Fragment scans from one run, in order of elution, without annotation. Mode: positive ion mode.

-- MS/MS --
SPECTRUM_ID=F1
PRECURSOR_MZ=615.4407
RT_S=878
195.0098 : 0.19
317.1780 : 0.08
335.2153 : 1.00
336.1258 : 0.17
357.0088 : 0.10
358.9695 : 0.08
557.4017 : 0.17
558.3488 : 0.07
579.3285 : 0.12
599.4647 : 0.07

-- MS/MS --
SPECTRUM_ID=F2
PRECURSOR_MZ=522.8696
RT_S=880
268.3254 : 0.09
297.0760 : 0.09
298.3508 : 1.00
391.2281 : 0.10
438.9342 : 0.09
461.3716 : 0.08
465.3080 : 0.17
477.3219 : 0.11
505.2922 : 0.17
506.3693 : 0.12

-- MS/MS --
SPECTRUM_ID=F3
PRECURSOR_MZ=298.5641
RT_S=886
116.0511 : 0.64
146.1471 : 0.63
187.0216 : 0.97
241.1776 : 0.95
268.3019 : 0.35
270.2718 : 1.00
271.2703 : 0.41
280.2090 : 0.89
281.2720 : 0.90
282.8968 : 0.76

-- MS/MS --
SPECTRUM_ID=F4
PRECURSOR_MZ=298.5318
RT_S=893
147.1725 : 0.14
151.1458 : 0.30
156.0222 : 0.40
158.9599 : 0.97
173.0117 : 0.09
197.0810 : 0.14
215.0221 : 0.71
250.7406 : 1.00
279.0312 : 0.04
281.2403 : 0.74

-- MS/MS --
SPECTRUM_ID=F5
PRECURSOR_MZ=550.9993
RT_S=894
296.3483 : 0.04
298.3691 : 1.00
299.3474 : 0.19
343.1965 : 0.03
393.2416 : 0.04
505.3821 : 0.07
532.3638 : 0.04
533.2316 : 0.12
534.2042 : 0.06
535.3176 : 0.20

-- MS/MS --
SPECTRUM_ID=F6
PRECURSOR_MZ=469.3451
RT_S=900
253.1161 : 0.07
283.0644 : 0.06
311.0551 : 0.05
409.3132 : 0.07
422.2670 : 0.12
449.2128 : 0.08
450.2695 : 0.06
451.3241 : 0.41
452.1723 : 0.11
467.1539 : 1.00

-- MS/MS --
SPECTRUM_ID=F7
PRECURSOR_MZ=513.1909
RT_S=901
255.1214 : 0.14
283.2343 : 0.04
327.1182 : 0.18
328.1732 : 0.05
399.2073 : 0.04
443.2835 : 0.12
477.3048 : 0.07
495.2857 : 0.29
496.3625 : 0.08
511.2217 : 1.00

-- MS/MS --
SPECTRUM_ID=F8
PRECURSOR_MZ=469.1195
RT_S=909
163.1239 : 0.06
175.1425 : 0.06
191.2401 : 0.07
283.0975 : 0.20
355.0415 : 0.07
439.2489 : 0.07
450.3429 : 0.05
451.2620 : 0.40
452.4117 : 0.06
467.1867 : 1.00

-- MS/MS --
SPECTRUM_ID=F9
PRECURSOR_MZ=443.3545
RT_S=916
159.0491 : 0.46
261.0641 : 1.00
337.1103 : 0.48
345.2063 : 0.58
383.2375 : 0.50
399.2180 : 0.57
423.4098 : 0.47
424.3002 : 0.48
425.3379 : 0.87
426.1503 : 0.41

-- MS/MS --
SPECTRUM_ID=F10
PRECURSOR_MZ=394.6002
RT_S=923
117.0844 : 0.02
134.0978 : 1.00
135.1490 : 0.10
252.1738 : 0.03
282.2296 : 0.07
308.2151 : 0.02
322.2071 : 0.30
323.2233 : 0.42
324.2651 : 0.08

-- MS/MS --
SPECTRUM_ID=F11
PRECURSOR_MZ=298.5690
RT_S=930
138.8956 : 0.18
179.1145 : 0.19
213.8635 : 0.27
241.1775 : 0.43
252.0847 : 0.29
252.8031 : 1.00
255.0527 : 0.42
268.3339 : 0.19
280.1784 : 0.83
281.2396 : 0.09

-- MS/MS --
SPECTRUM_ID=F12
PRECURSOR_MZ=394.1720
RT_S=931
134.1031 : 0.10
199.1515 : 0.08
211.1377 : 0.06
265.1877 : 0.04
267.1299 : 0.20
268.1616 : 1.00
269.1788 : 0.39
270.1508 : 0.08
335.2348 : 0.15
375.2804 : 0.04

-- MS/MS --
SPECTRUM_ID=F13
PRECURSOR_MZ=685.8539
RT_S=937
197.0843 : 0.36
237.0218 : 0.39
599.2235 : 1.00
620.3357 : 0.52
623.3657 : 0.31
633.3259 : 0.36
643.1155 : 0.37
681.4175 : 0.76
683.3306 : 0.62
683.6412 : 0.44

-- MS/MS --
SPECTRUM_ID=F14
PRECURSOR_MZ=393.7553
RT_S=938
134.1453 : 0.16
251.1541 : 0.12
267.1282 : 0.28
268.1401 : 1.00
269.1365 : 0.37
270.1464 : 0.11
335.1877 : 0.08
336.2433 : 0.10
375.2387 : 0.11
377.2969 : 0.08

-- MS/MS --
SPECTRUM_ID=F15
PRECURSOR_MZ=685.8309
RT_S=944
428.8582 : 0.31
429.2129 : 0.37
469.4302 : 0.19
515.6251 : 0.26
599.1992 : 0.26
600.9610 : 0.18
613.3389 : 0.40
619.3647 : 1.00
641.4282 : 0.21
650.1724 : 0.22

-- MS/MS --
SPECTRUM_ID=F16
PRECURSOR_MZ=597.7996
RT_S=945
282.0534 : 0.02
299.1969 : 0.05
301.1471 : 0.03
317.1495 : 1.00
318.1745 : 0.24
319.2637 : 0.02
376.1781 : 0.02
497.3459 : 0.14
498.3620 : 0.03
579.4366 : 0.02

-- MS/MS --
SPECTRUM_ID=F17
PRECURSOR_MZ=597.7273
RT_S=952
317.1522 : 1.00
318.1721 : 0.31
497.2777 : 0.16
511.1714 : 0.12
551.2377 : 0.05
555.3281 : 0.06
579.1711 : 0.07
580.3235 : 0.08
595.3937 : 0.18
596.2160 : 0.07

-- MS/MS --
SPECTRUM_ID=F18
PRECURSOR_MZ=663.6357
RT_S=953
481.3204 : 0.04
495.2820 : 0.24
496.2457 : 0.16
543.3479 : 0.08
544.3613 : 0.03
551.2595 : 0.73
552.2515 : 0.29
607.2851 : 1.00
608.3104 : 0.26
661.6392 : 0.04

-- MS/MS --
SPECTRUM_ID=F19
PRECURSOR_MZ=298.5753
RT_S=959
133.1139 : 1.00
184.0838 : 0.29
210.1151 : 0.40
227.0852 : 0.13
240.1458 : 0.11
241.2391 : 0.11
256.9905 : 0.74
263.2719 : 0.74
270.3034 : 0.35
282.2405 : 0.44

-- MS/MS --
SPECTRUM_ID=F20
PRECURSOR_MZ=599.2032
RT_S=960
317.2242 : 0.44
349.1577 : 1.00
459.2689 : 0.16
531.2883 : 0.24
579.3209 : 0.23
581.2708 : 0.18
595.3155 : 0.65
596.9979 : 0.38
597.3712 : 0.22
599.2048 : 0.68

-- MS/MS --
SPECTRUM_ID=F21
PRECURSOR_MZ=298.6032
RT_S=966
128.1134 : 0.24
137.9908 : 0.33
177.0844 : 0.56
203.0527 : 0.23
235.0533 : 0.34
255.0843 : 0.54
256.2407 : 0.48
264.9901 : 0.83
268.1945 : 1.00
271.2094 : 0.32

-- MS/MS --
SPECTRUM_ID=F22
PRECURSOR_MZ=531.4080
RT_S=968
195.0654 : 0.34
251.0143 : 0.15
253.1476 : 0.15
349.1515 : 0.11
359.1772 : 0.10
435.3171 : 0.24
473.2759 : 0.09
493.3358 : 1.00
494.3496 : 0.34
529.3411 : 0.26

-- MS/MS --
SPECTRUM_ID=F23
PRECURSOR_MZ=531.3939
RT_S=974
251.0430 : 0.36
349.0887 : 1.00
435.4687 : 0.37
473.3427 : 0.51
487.2905 : 0.35
493.3954 : 0.64
494.3347 : 0.38
512.3629 : 0.54
515.2558 : 0.54
529.3214 : 0.62

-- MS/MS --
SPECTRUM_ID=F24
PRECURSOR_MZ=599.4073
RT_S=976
255.1263 : 0.24
271.1725 : 0.13
313.1500 : 1.00
314.1877 : 0.17
319.1769 : 0.21
415.2905 : 0.09
531.3013 : 0.15
553.3208 : 0.12
597.0010 : 0.17
597.4174 : 0.76

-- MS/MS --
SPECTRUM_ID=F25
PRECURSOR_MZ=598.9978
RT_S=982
255.0930 : 0.31
271.1038 : 0.13
313.1853 : 0.82
314.1418 : 0.16
319.2169 : 1.00
320.1868 : 0.27
415.3073 : 0.15
555.1925 : 0.17
596.9761 : 0.27
597.2744 : 0.12

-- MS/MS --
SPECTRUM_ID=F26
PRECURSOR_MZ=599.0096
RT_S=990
313.1674 : 0.59
317.1661 : 0.30
371.2155 : 0.45
411.2860 : 0.30
511.2578 : 0.31
529.2894 : 0.55
537.2634 : 0.34
552.3887 : 0.29
581.3364 : 0.31
597.0414 : 1.00

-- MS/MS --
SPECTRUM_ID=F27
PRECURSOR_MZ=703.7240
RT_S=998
289.0843 : 0.12
407.2219 : 0.11
419.1166 : 0.38
425.2469 : 0.28
569.3574 : 1.00
570.3649 : 0.24
618.0781 : 0.12
684.5760 : 0.12
685.0045 : 0.15
701.4207 : 0.23

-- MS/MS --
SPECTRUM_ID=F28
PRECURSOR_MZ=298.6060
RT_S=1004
177.0841 : 0.33
206.8360 : 1.00
230.9593 : 0.70
233.9907 : 0.52
268.3343 : 0.25
279.1792 : 0.21

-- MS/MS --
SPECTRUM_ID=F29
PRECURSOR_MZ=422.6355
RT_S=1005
134.0942 : 0.34
148.0914 : 0.11
296.2380 : 0.11
321.1141 : 0.05
322.1809 : 0.09
336.2289 : 1.00
337.2596 : 0.43
338.2417 : 0.07
350.2787 : 0.13
377.2550 : 0.07

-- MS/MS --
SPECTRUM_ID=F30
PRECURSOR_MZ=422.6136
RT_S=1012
134.0945 : 0.16
148.1169 : 0.10
322.1990 : 0.06
336.2381 : 1.00
337.2500 : 0.35
338.3032 : 0.07
350.2803 : 0.12
351.2177 : 0.08
364.2275 : 0.04
377.3525 : 0.05

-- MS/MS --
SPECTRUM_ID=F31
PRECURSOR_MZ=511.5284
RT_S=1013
227.1729 : 0.13
283.1871 : 0.54
327.1279 : 0.58
343.1537 : 0.21
343.7586 : 0.13
442.7291 : 0.15
465.3184 : 0.27
466.1326 : 0.23
493.3524 : 0.26
495.2470 : 1.00

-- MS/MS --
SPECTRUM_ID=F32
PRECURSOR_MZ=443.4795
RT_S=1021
213.1026 : 0.26
258.8256 : 0.27
261.0743 : 1.00
358.1884 : 0.26
369.1693 : 0.28
370.1571 : 0.28
384.3611 : 0.27
385.3055 : 0.65
399.1556 : 0.29
441.2179 : 0.27

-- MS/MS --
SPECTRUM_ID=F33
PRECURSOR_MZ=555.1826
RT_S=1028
297.3175 : 0.30
313.0463 : 0.29
327.1318 : 0.74
371.1742 : 0.55
507.2101 : 0.38
509.3966 : 0.37
535.3383 : 0.35
537.3791 : 0.36
539.3041 : 1.00
553.3868 : 0.29

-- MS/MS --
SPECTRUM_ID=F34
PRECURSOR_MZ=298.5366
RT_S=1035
141.9283 : 0.45
251.1462 : 0.46
251.8968 : 0.80
256.2391 : 0.14
261.1471 : 0.33
268.3030 : 0.31
279.0218 : 1.00
281.0531 : 0.49

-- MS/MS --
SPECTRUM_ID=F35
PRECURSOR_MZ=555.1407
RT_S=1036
313.1089 : 0.39
327.1814 : 0.63
371.2108 : 0.66
409.2057 : 0.28
507.2411 : 0.35
509.2121 : 0.32
511.1888 : 0.43
537.3845 : 1.00
538.4202 : 0.31
539.3633 : 0.44

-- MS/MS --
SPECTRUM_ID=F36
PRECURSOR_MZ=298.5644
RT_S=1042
224.7094 : 0.25
228.9572 : 0.24
243.2402 : 1.00
268.6156 : 0.89

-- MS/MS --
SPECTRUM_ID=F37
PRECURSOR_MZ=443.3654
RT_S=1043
231.1559 : 0.38
261.0878 : 1.00
275.1502 : 0.36
315.1577 : 0.38
357.0349 : 0.71
376.1008 : 0.38
385.2319 : 0.78
397.1706 : 0.84
399.0887 : 0.54
426.3230 : 0.46

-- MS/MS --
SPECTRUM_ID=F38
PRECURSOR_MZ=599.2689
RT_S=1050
415.2746 : 0.32
430.8599 : 0.29
511.2552 : 0.29
537.2019 : 0.33
553.7714 : 0.30
555.2184 : 0.75
556.3755 : 0.30
581.2656 : 0.47
596.9796 : 1.00
597.5312 : 0.43

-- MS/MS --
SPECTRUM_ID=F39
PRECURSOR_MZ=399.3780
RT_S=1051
199.0002 : 0.72
283.2318 : 0.65
296.2388 : 0.42
299.0887 : 1.00
299.2850 : 0.56
311.1763 : 0.74
312.9912 : 0.41
315.1765 : 0.70
341.2433 : 0.94
380.1591 : 0.66

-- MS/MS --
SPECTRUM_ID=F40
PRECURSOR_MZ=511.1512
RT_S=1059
227.0219 : 0.54
256.2165 : 0.34
283.1802 : 0.82
327.1300 : 0.94
442.6856 : 0.32
465.2992 : 0.36
466.2644 : 0.27
467.2043 : 0.32
493.3109 : 0.51
495.2860 : 1.00

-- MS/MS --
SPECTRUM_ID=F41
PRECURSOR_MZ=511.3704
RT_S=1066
227.0938 : 0.32
283.1654 : 0.73
327.1166 : 0.60
467.1425 : 0.25
489.7381 : 0.26
492.1646 : 0.25
493.2774 : 0.61
495.3524 : 1.00
496.2922 : 0.25
502.2019 : 0.23

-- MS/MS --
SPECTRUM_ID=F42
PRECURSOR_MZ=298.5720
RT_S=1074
109.1466 : 0.99
180.1156 : 0.54
205.1154 : 0.74
254.2095 : 0.52
263.1805 : 0.49
275.9330 : 0.40
278.3363 : 0.64
281.0464 : 0.59
284.8068 : 1.00
295.8031 : 0.77

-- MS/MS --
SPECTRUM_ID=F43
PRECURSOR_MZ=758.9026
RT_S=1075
298.9482 : 0.65
304.7416 : 0.83
359.9281 : 0.53
415.0232 : 1.00
503.0517 : 0.71
702.7930 : 0.63
710.3297 : 0.51
736.4182 : 0.54
738.9595 : 0.52
753.3264 : 0.51

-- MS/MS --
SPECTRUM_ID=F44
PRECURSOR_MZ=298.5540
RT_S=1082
113.0566 : 0.80
141.1813 : 0.44
198.8659 : 0.31
219.1092 : 0.45
256.0217 : 0.42
268.2211 : 0.40
275.7949 : 0.55
278.7090 : 0.32
280.0534 : 1.00
281.1782 : 0.42

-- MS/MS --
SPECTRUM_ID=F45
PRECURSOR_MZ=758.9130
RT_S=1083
266.9286 : 0.48
268.9813 : 0.56
354.9925 : 0.48
502.3520 : 1.00
616.5846 : 0.48
710.8302 : 0.80
713.2953 : 0.46
738.3688 : 0.69
745.8032 : 0.66
746.9294 : 0.47

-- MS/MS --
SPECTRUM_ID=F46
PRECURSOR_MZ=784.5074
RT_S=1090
599.5933 : 1.00
707.1467 : 0.56
720.5883 : 0.51
722.4351 : 0.64
723.5791 : 0.54
761.0550 : 0.51
763.6299 : 0.56
764.3845 : 0.53
765.7316 : 0.46
766.2100 : 0.44

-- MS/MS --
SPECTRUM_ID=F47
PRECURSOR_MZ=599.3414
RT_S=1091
311.1735 : 0.45
317.0790 : 0.35
455.3385 : 0.34
473.2780 : 0.42
555.1837 : 1.00
573.3306 : 0.60
576.6063 : 0.41
581.1381 : 0.71
581.6600 : 0.35
582.3116 : 0.46

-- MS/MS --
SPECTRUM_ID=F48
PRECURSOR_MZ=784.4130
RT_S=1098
591.5535 : 0.77
697.9908 : 0.55
736.3855 : 0.64
737.5053 : 0.67
738.7357 : 0.72
742.0893 : 0.62
748.7299 : 0.81
760.7100 : 0.57
766.0094 : 1.00
766.4271 : 0.56

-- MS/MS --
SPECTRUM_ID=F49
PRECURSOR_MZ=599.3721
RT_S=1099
489.7597 : 0.40
500.9925 : 0.65
538.9688 : 0.43
555.2249 : 0.52
578.3167 : 0.41
580.2080 : 0.65
580.8460 : 0.74
581.3026 : 1.00
582.2733 : 0.40
584.7755 : 0.41

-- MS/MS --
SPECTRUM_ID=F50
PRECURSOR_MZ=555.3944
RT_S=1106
347.3356 : 0.44
455.2057 : 0.71
456.1572 : 0.43
495.8113 : 0.55
496.1393 : 0.41
511.1964 : 0.45
526.2101 : 0.40
531.1849 : 0.41
537.1896 : 1.00
544.3030 : 0.78

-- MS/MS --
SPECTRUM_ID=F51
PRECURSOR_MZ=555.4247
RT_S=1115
362.8446 : 0.46
379.1409 : 0.47
396.1474 : 0.53
455.1791 : 1.00
477.3382 : 0.59
496.8932 : 0.59
501.9286 : 0.46
511.1657 : 0.98
534.3655 : 0.57
539.4498 : 0.48

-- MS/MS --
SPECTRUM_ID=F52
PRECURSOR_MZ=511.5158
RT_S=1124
327.2949 : 0.59
432.1616 : 0.65
446.7786 : 0.57
467.1700 : 0.57
472.0776 : 0.56
482.5789 : 0.70
484.8536 : 1.00
491.2101 : 0.70
493.0381 : 0.53
497.0719 : 0.97

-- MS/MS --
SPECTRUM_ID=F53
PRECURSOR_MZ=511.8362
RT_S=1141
413.0024 : 0.97
449.0417 : 0.60
452.1635 : 0.57
466.9455 : 1.00
480.4593 : 0.87
484.6619 : 0.80
487.5552 : 0.84
488.7807 : 0.72
493.1140 : 0.77
498.6000 : 0.70

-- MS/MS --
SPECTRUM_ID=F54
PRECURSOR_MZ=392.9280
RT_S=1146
148.9803 : 0.82
166.9534 : 0.25
251.0830 : 0.24
267.1343 : 0.43
268.1074 : 0.70
268.2871 : 0.50
277.0531 : 0.35
278.9336 : 1.00
310.1270 : 0.24
377.1156 : 0.43

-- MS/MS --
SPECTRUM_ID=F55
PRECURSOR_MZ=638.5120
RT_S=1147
277.0216 : 0.11
427.0668 : 0.20
485.3986 : 0.11
533.3056 : 0.19
564.7416 : 0.13
591.8344 : 0.15
619.6793 : 0.10
621.2185 : 1.00
622.2239 : 0.21
630.4294 : 0.11

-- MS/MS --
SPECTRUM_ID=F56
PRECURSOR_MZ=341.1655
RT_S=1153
196.2236 : 0.61
205.0843 : 0.65
255.0538 : 0.56
267.2279 : 0.61
285.0219 : 0.70
295.7101 : 1.00
321.1467 : 0.66
321.3035 : 0.58
322.0844 : 1.00
333.1539 : 0.88

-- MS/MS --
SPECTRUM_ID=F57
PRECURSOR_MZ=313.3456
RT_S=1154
171.1156 : 0.53
173.0885 : 0.40
214.1780 : 0.52
216.0532 : 0.46
219.1781 : 0.64
258.2766 : 0.77
266.1172 : 0.80
268.2408 : 1.00
281.9911 : 0.33
295.0844 : 0.55

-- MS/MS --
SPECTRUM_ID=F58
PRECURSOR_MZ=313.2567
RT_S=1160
109.0531 : 0.34
131.1136 : 0.38
170.9905 : 0.41
198.9920 : 0.30
234.9595 : 0.32
240.9301 : 0.53
257.2095 : 0.34
258.1469 : 1.00
274.9592 : 0.39
308.6782 : 0.43

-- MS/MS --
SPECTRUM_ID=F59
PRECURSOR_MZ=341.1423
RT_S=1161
157.0842 : 1.00
174.7901 : 0.70
178.0532 : 0.61
182.1157 : 0.70
227.8345 : 0.53
247.0884 : 0.73
265.1161 : 0.66
285.3345 : 0.51
322.2369 : 0.61
324.2106 : 0.54

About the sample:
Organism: Fungi
Mass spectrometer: amaZon X
Preparation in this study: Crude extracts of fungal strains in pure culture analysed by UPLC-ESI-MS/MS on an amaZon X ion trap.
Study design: Crude extracts of many fungal strains isolated from plant root endosphere were profiled by UPLC-ESI-MS/MS for chemotaxonomy. Each run is a different strain in pure culture.
Sample: method: UPLC-ESI-MS/MS, amaZon X; setting: root endosphere isolate; material: crude extract of pure fungal culture
Data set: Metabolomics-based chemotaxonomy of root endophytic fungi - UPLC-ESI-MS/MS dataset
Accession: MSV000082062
